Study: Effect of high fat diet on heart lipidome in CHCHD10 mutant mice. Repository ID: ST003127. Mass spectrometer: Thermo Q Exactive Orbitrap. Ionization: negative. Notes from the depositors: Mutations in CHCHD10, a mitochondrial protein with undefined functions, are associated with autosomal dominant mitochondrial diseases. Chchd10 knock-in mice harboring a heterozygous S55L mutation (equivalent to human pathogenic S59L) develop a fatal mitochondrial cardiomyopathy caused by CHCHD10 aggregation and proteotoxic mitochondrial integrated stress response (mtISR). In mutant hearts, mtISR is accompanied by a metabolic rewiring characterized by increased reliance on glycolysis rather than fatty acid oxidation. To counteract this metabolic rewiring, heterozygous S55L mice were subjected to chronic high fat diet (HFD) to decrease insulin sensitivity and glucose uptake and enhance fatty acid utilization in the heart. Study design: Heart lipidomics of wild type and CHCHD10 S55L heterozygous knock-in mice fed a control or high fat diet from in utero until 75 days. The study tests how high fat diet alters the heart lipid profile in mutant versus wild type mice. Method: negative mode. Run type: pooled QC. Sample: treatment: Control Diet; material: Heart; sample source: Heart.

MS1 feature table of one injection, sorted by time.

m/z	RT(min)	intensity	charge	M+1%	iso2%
905.7159	22.33	9.1e4	-	-	-
248.9213	22.35	8.9e4	-	-	-
377.2724	22.36	9.6e4	-	-	-
980.7684	22.37	1.7e5	1	48	36
1569.9767	22.37	1.4e5	1	70	42
1441.9117	22.37	1.4e5	1	89	-
1520.9641	22.39	8.4e5	-	-	-
1491.9284	22.39	1.7e5	1	85	-
1062.7831	22.39	8.0e4	-	-	-
1467.9278	22.40	7.6e5	1	92	-
1552.9060	22.40	9.4e4	1	72	69
1530.9245	22.41	1.4e5	1	82	40
1006.7840	22.41	1.0e5	1	75	36
830.6545	22.42	1.4e5	-	-	-
793.6556	22.42	1.4e5	-	-	-
1011.7631	22.43	9.7e5	1	88	40
985.7474	22.43	3.1e5	1	63	29
738.6622	22.43	1.2e5	1	60	-
1063.7917	22.43	8.0e4	-	-	-
696.6419	22.44	2.8e5	-	-	-
1196.8142	22.44	8.9e4	-	-	-
828.6489	22.45	8.4e5	1	51	-
724.6279	22.45	1.4e5	-	-	-
802.5609	22.45	1.3e5	-	-	-
1580.9318	22.45	1.1e5	-	-	-
1535.9233	22.45	1.0e5	-	-	-
708.6412	22.46	1.9e5	1	27	-
885.5498	22.46	1.6e5	-	-	-
1533.9220	22.46	1.6e5	-	-	-
747.4793	22.47	1.8e5	-	-	-
723.6255	22.48	2.6e5	-	-	-
1585.9330	22.48	1.0e5	1	63	-
1028.7690	22.48	8.1e4	-	-	-
379.2686	22.48	8.1e5	1	24	-
712.6470	22.48	6.5e5	1	53	15
1433.9480	22.48	3.4e5	1	72	35
685.6108	22.48	2.7e5	1	48	-
1534.9199	22.48	1.4e5	-	-	-
236.1050	22.48	1.3e5	-	-	-
1581.9383	22.48	1.2e5	-	-	-
1195.8137	22.48	1.1e5	-	-	-
1029.7732	22.48	1.0e5	-	-	-
729.6360	22.50	1.5e5	1	52	-
1545.9764	22.51	7.9e5	1	90	-
747.9804	22.51	2.0e5	-	-	-
821.6992	22.51	2.0e5	1	63	-
974.8208	22.51	1.0e5	1	84	-
696.9921	22.51	8.6e4	-	-	-
988.7722	22.51	8.5e4	1	83	-
1369.9163	22.53	4.1e5	1	82	33
748.6067	22.53	2.6e5	1	49	-
794.5960	22.53	2.2e5	1	67	-
960.8052	22.53	2.0e5	1	57	-
453.2868	22.53	1.7e5	-	-	-
946.7895	22.53	1.5e5	1	75	-
634.6105	22.54	5.0e5	1	55	-
1494.9481	22.54	4.2e5	-	-	-
1056.8003	22.54	1.6e5	1	70	34
1443.9294	22.55	5.8e5	1	75	-
1547.9856	22.55	3.8e5	1	57	33
1417.9141	22.55	1.2e5	-	-	-
664.6243	22.57	5.3e5	-	-	-
759.7594	22.57	1.7e5	1	45	-
1127.8090	22.57	1.6e5	1	77	-
763.6037	22.57	1.2e5	-	-	-
407.2813	22.57	1.2e5	-	-	-
478.1620	22.57	8.4e4	-	-	-
1483.9607	22.58	1.1e5	1	90	-
779.5978	22.59	2.4e5	-	-	-
223.0277	22.59	9.4e4	-	-	-
710.4705	22.60	2.7e5	-	-	-
1448.1111	22.61	8.8e5	-	-	-
665.6201	22.62	6.3e5	1	32	-
1426.9642	22.62	1.8e5	-	-	-
710.9725	22.63	2.4e5	-	-	-
1432.9379	22.63	1.7e5	-	-	-
780.6019	22.63	1.6e5	-	-	-
1485.9138	22.63	1.5e5	-	-	-
361.9939	22.64	5.4e5	2	46	-
362.2447	22.64	5.1e5	-	-	-
1448.2063	22.64	5.0e5	1	101	50
1449.4222	22.64	2.3e5	1	88	41
1106.1949	22.65	8.4e5	-	-	-
1449.1163	22.65	8.4e5	-	-	-
361.8721	22.65	1.7e5	-	-	-
233.1539	22.65	1.9e5	-	-	-
831.4579	22.66	7.7e5	1	84	-
481.3317	22.66	8.9e4	-	-	-
1105.1895	22.67	9.6e5	2	119	-
736.4861	22.67	7.0e5	2	83	-
1106.6932	22.67	5.2e5	-	-	-
1118.1956	22.68	1.7e5	2	143	-
362.1185	22.68	8.6e4	-	-	-
748.4857	22.69	2.5e5	2	122	-
289.0565	22.69	2.0e5	-	-	-
1447.5040	22.69	1.6e5	-	-	-
832.6061	22.69	1.1e5	-	-	-
1409.9523	22.71	2.2e5	1	68	-
1520.9612	22.71	1.9e5	-	-	-
664.5878	22.71	1.7e5	-	-	-
1486.9222	22.71	1.3e5	-	-	-
749.4901	22.73	1.8e5	2	64	-
368.4976	22.73	1.2e5	-	-	-
610.5602	22.73	1.2e5	-	-	-
726.6601	22.73	1.2e5	-	-	-
683.6381	22.74	2.4e5	1	33	-
684.6062	22.75	7.3e5	1	44	27
648.6265	22.75	5.1e5	-	-	-
1039.7938	22.77	5.2e5	1	85	40
1166.9894	22.77	1.1e5	-	-	-
1154.8274	22.77	1.0e5	-	-	-
720.6511	22.77	2.4e5	1	73	-
1438.9739	22.77	2.0e5	-	-	-
776.4331	22.77	1.1e5	-	-	-
1371.9307	22.78	2.9e5	1	82	-
1519.9576	22.78	2.0e5	-	-	-
1550.0035	22.78	1.8e5	-	-	-
830.5904	22.78	1.4e5	-	-	-
1566.9627	22.78	1.1e5	-	-	-
762.6220	22.78	1.0e5	-	-	-
678.6400	22.79	6.2e5	1	54	15
1461.9799	22.79	4.7e5	1	82	40
652.6244	22.79	4.5e5	1	58	-
649.6310	22.79	2.3e5	-	-	-
380.2707	22.79	1.9e5	-	-	-
1401.9594	22.79	9.5e4	-	-	-
857.4740	22.79	8.1e4	-	-	-
1428.9765	22.80	1.6e5	-	-	-
294.1785	22.80	1.4e5	-	-	-
1420.9388	22.80	1.3e5	-	-	-
340.2024	22.80	1.2e5	-	-	-
679.6079	22.80	9.9e4	-	-	-
377.2718	22.80	8.3e4	-	-	-
1013.7781	22.81	3.6e5	1	54	35
1551.0105	22.81	1.5e5	-	-	-
759.7593	22.81	1.1e5	-	-	-
831.8172	22.81	9.7e4	-	-	-
1434.9536	22.81	9.6e4	-	-	-
1065.9941	22.82	1.8e5	-	-	-
481.3314	22.82	1.6e5	-	-	-
638.5926	22.82	1.1e5	-	-	-
481.1615	22.82	3.2e5	-	-	-
689.0048	22.82	1.8e5	-	-	-
638.5706	22.84	1.1e5	-	-	-
362.3757	22.84	9.1e4	-	-	-
1451.7962	22.86	4.7e5	-	-	-
1451.4403	22.86	1.7e5	-	-	-
691.0012	22.86	8.5e5	-	-	-
698.6128	22.86	2.4e5	-	-	-
1449.5724	22.86	1.7e5	-	-	-
737.4933	22.87	4.4e5	2	87	-
1449.7344	22.87	4.0e5	2	95	-
362.4976	22.87	3.8e5	2	45	-
362.7486	22.87	3.6e5	-	-	-
1481.9820	22.87	2.1e5	1	98	-
801.8068	22.87	1.8e5	-	-	-
1452.2289	22.87	1.6e5	-	-	-
1450.7918	22.88	9.6e5	-	-	-
1455.9791	22.88	3.6e5	1	64	-
711.4783	22.88	2.4e5	-	-	-
1522.9790	22.88	1.8e5	-	-	-
223.0278	22.88	1.5e5	-	-	-
1452.4422	22.89	1.8e5	-	-	-
271.0454	22.89	1.5e5	-	-	-
833.4731	22.91	3.9e5	-	-	-
697.6540	22.92	7.5e5	-	-	-
694.9943	22.92	6.7e5	-	-	-
1411.9617	22.92	3.2e5	1	77	-
473.2818	22.92	2.1e5	-	-	-
740.6767	22.92	1.5e5	1	70	-
293.1759	22.93	5.7e5	-	-	-
477.1605	22.93	1.5e5	-	-	-
1432.9701	22.93	1.3e5	-	-	-
802.8093	22.93	1.2e5	-	-	-
1475.7999	22.94	1.7e5	-	-	-
1487.9322	22.94	8.7e4	-	-	-
1437.9783	22.95	9.1e5	1	94	-
1527.0111	22.95	6.9e5	1	64	-
479.1611	22.95	2.0e5	-	-	-
713.6399	22.95	1.0e5	-	-	-
692.0005	22.96	9.4e5	-	-	-
1466.9915	22.96	2.1e5	-	-	-
698.6572	22.96	1.4e5	-	-	-
725.6416	22.96	1.0e5	-	-	-
750.5007	22.96	9.8e4	-	-	-
313.0779	22.96	8.9e4	-	-	-
1431.9738	22.96	1.6e5	-	-	-
667.6416	22.96	8.6e4	-	-	-
1463.9939	22.97	1.0e6	1	90	-
407.2811	22.97	1.2e5	-	-	-
1529.0245	22.98	2.7e5	-	-	-
242.1754	22.98	8.7e4	-	-	-
666.6387	22.99	1.7e5	-	-	-
1166.9911	22.99	1.6e5	-	-	-
1490.0126	22.99	1.1e5	1	110	-
309.1701	22.99	1.1e5	-	-	-
859.6908	22.99	1.0e5	1	36	-
695.9947	23.00	2.6e5	-	-	-
1373.9485	23.00	4.1e5	1	86	-
480.1625	23.00	1.2e5	-	-	-
225.0401	23.00	1.0e5	-	-	-
1407.9689	23.01	4.6e5	1	88	-
1434.9902	23.01	2.6e5	-	-	-
632.8848	23.01	8.0e4	-	-	-
609.5568	23.02	2.6e5	1	42	-
885.5493	23.02	2.4e5	-	-	-
581.5258	23.02	1.7e5	-	-	-
236.1054	23.02	1.5e5	-	-	-
802.5594	23.02	1.5e5	-	-	-
664.5877	23.02	1.1e5	-	-	-
638.5702	23.02	1.1e5	-	-	-
582.5286	23.02	1.1e5	-	-	-
833.6093	23.02	9.9e4	-	-	-
762.5068	23.02	9.4e4	-	-	-
857.6745	23.02	8.2e4	-	-	-
1466.9704	23.04	1.8e5	-	-	-
1396.9325	23.04	9.1e4	-	-	-
1226.9013	23.04	8.9e4	-	-	-
1453.1868	23.05	4.1e5	-	-	-
1452.8458	23.05	3.8e5	1	41	-
1433.9850	23.05	3.1e5	-	-	-
726.4978	23.05	2.1e5	2	60	-
363.0013	23.05	1.7e5	-	-	-
1121.2191	23.05	1.6e5	2	92	-
725.9954	23.05	5.7e5	1	22	-
1457.9854	23.05	3.8e5	1	80	-
1198.8761	23.05	2.7e5	1	105	39
1224.8915	23.05	1.7e5	-	-	-
834.4768	23.06	1.6e5	-	-	-
223.0276	23.06	9.7e4	-	-	-
1484.9997	23.07	2.5e5	-	-	-
738.5004	23.07	1.8e5	2	63	-
363.2524	23.07	1.6e5	-	-	-
693.6508	23.07	1.1e5	-	-	-
1452.7533	23.08	1.5e5	2	97	-
632.9373	23.08	9.5e4	-	-	-
794.6214	23.09	2.8e5	1	47	-
1225.8943	23.09	1.5e5	-	-	-
1483.9984	23.10	2.9e5	-	-	-
710.6662	23.10	1.1e5	-	-	-
1462.9919	23.10	8.2e4	-	-	-
380.2719	23.11	2.0e5	-	-	-
722.6663	23.12	2.8e5	-	-	-
1413.9815	23.13	2.5e5	1	94	-
1466.0087	23.14	8.5e5	1	95	51
1439.9957	23.14	6.6e5	1	87	-
1459.9988	23.14	3.4e5	1	75	-
680.6547	23.14	1.9e5	-	-	-
1530.0371	23.14	1.8e5	1	51	-
723.6702	23.14	1.6e5	-	-	-
221.1547	23.14	1.4e5	-	-	-
637.5885	23.15	1.2e5	-	-	-
1101.8276	23.15	1.2e5	-	-	-
1242.9052	23.15	1.1e5	1	90	-
859.6919	23.15	9.5e4	-	-	-
1492.0256	23.15	9.2e4	1	103	59
766.5388	23.16	3.7e5	1	55	-
742.5385	23.16	3.4e5	1	43	-
832.6064	23.16	3.3e5	1	52	-
831.5961	23.16	2.1e5	-	-	-
581.5262	23.16	1.8e5	-	-	-
792.5533	23.16	1.7e5	-	-	-
885.5492	23.16	1.6e5	-	-	-
744.5533	23.16	1.5e5	-	-	-
774.5428	23.16	1.0e5	-	-	-
750.5439	23.16	8.7e4	-	-	-
831.6597	23.16	8.0e4	-	-	-
681.6589	23.17	1.2e5	-	-	-
478.1632	23.17	8.8e4	-	-	-
843.8534	23.18	1.7e5	1	61	-
1100.8252	23.18	1.2e5	-	-	-
377.2729	23.18	1.0e5	-	-	-
1409.9844	23.19	4.3e5	1	83	-
690.0049	23.20	2.7e5	-	-	-
1375.9623	23.21	5.2e5	1	83	37
1453.8165	23.21	1.3e5	-	-	-
1436.0003	23.22	3.7e5	1	103	-
1454.1965	23.22	1.6e5	1	64	-
1065.9951	23.22	1.2e5	-	-	-
696.9914	23.22	1.1e5	-	-	-
473.2822	23.23	1.1e5	1	40	-
1486.0117	23.27	2.6e5	1	97	68
1411.9970	23.27	2.2e5	1	80	-
1462.0129	23.27	2.5e5	1	59	-
724.6823	23.27	1.6e5	1	51	-
768.7088	23.27	1.6e5	-	-	-
1454.1596	23.27	1.2e5	-	-	-
1506.0353	23.28	6.2e5	1	70	-
1076.8259	23.28	1.8e5	1	70	-
1226.9093	23.28	2.2e5	1	78	-
1489.0317	23.31	9.7e4	-	-	-
1389.9787	23.32	8.9e4	1	82	-
459.3267	23.32	8.0e4	-	-	-
1442.0105	23.33	3.9e5	1	80	36
1415.9956	23.33	1.9e5	1	90	-
1053.8296	23.33	1.9e5	-	-	-
1469.0292	23.34	2.3e5	1	51	-
1052.8264	23.37	2.6e5	-	-	-
846.7554	23.37	8.6e4	1	64	-
1438.0147	23.38	3.0e5	1	83	-
1494.0407	23.38	9.6e4	-	-	-
632.8863	23.39	1.2e5	-	-	-
881.4770	23.39	9.9e4	-	-	-
1440.0257	23.41	1.6e5	-	-	-
637.5887	23.43	9.2e4	-	-	-
832.6066	23.43	2.1e5	-	-	-
885.5499	23.43	1.8e5	1	63	-
802.5604	23.43	1.3e5	1	42	-
854.5918	23.43	1.2e5	1	50	-
1460.0311	23.45	1.2e5	-	-	-
1378.9830	23.45	1.4e5	-	-	-
885.9006	23.45	1.1e5	1	64	25
1465.0311	23.45	8.6e4	-	-	-
1483.0431	23.46	8.7e5	1	45	-
1508.0524	23.46	2.5e5	-	-	-
1419.0150	23.52	1.4e5	-	-	-
1418.0109	23.53	1.7e5	-	-	-
633.8854	23.53	1.2e5	-	-	-
1054.8422	23.54	1.4e5	-	-	-
1445.0290	23.54	1.1e5	1	43	24
1509.0597	23.55	1.9e5	-	-	-
1055.8457	23.56	1.0e5	1	38	-
796.7403	23.57	9.4e4	1	64	-
1080.8573	23.58	8.2e4	-	-	-
885.5504	23.59	2.1e5	1	51	-
1433.0284	23.62	5.9e5	1	45	-
848.7719	23.63	1.2e5	1	58	-
875.7909	23.63	9.1e4	-	-	-
1459.0452	23.64	1.0e6	1	47	-
231.9316	23.64	5.5e5	-	-	-
874.7874	23.65	1.2e5	-	-	-
1510.0683	23.66	1.1e5	-	-	-
1466.9718	23.66	1.4e5	-	-	-
1485.0608	23.69	2.5e5	1	44	-
265.1479	23.69	1.4e5	-	-	-
1511.0753	23.69	9.2e4	-	-	-
900.8034	23.69	8.0e4	-	-	-
635.8821	23.70	1.2e5	-	-	-
636.8790	23.70	8.6e4	1	35	-
634.8814	23.73	2.4e5	-	-	-
340.2033	23.74	1.3e5	-	-	-
602.8916	23.76	1.3e5	-	-	-
1461.0621	23.83	3.0e5	1	43	-
326.1878	23.89	1.7e5	-	-	-
1418.1043	23.89	1.1e5	1	100	-
312.1723	23.91	1.5e5	-	-	-
928.8351	23.91	8.9e4	-	-	-
297.1530	23.92	2.7e5	-	-	-
876.8036	23.93	1.1e5	1	68	21
902.8193	23.94	1.4e5	1	64	-
833.6115	24.12	1.4e5	1	28	-
744.5550	24.12	1.2e5	1	51	-
609.5582	24.12	1.1e5	-	-	-
857.6757	24.12	9.6e4	-	-	-
831.6600	24.12	9.3e4	-	-	-
692.6206	24.12	8.6e4	-	-	-
956.8662	24.17	1.0e5	1	64	-
1486.1649	24.19	2.4e5	1	101	59
904.8349	24.20	1.2e5	-	-	-
930.8508	24.21	1.6e5	1	74	-
736.0449	24.22	9.6e4	-	-	-
734.0481	24.23	9.0e4	-	-	-
905.8384	24.23	8.9e4	-	-	-
373.1617	24.24	1.7e5	1	19	-
859.6912	24.24	8.2e4	1	52	-
733.0495	24.26	8.1e4	-	-	-
744.5551	24.30	1.2e5	1	49	-
857.6761	24.30	9.0e4	1	66	-
850.5612	24.42	1.8e5	1	46	-
802.5611	24.42	1.5e5	1	53	-
828.5769	24.44	8.1e4	-	-	-
958.8818	24.50	1.1e5	-	-	-
885.5509	24.51	3.0e5	1	51	23
850.5609	24.51	1.8e5	1	54	-
762.5086	24.51	1.1e5	-	-	-
932.8665	24.51	1.1e5	-	-	-
1555.2310	24.51	8.7e4	1	51	29
826.5615	24.51	8.1e4	1	52	-
300.0702	24.56	8.2e4	-	-	-
735.0442	24.60	1.9e5	-	-	-
850.5609	24.93	1.6e5	1	49	29
826.5616	24.93	9.3e4	1	55	-
885.5512	25.04	4.1e5	1	52	21
832.6079	25.04	3.8e5	1	47	-
850.5616	25.04	2.9e5	1	50	-
802.5614	25.04	2.8e5	1	53	-
826.5617	25.04	1.9e5	1	51	-
828.5770	25.04	1.6e5	1	47	-
743.5437	25.04	1.2e5	-	-	-
762.5094	25.04	1.2e5	-	-	-
857.6767	25.04	1.1e5	-	-	-
788.5220	25.04	9.0e4	-	-	-
747.5198	25.04	8.8e4	-	-	-
831.6599	25.04	8.8e4	-	-	-
738.5095	25.04	8.3e4	-	-	-
885.5512	25.10	4.0e5	1	52	-
832.6078	25.10	3.8e5	1	48	16
802.5615	25.10	3.4e5	1	45	-
850.5616	25.10	2.5e5	1	51	-
826.5619	25.10	2.0e5	1	49	-
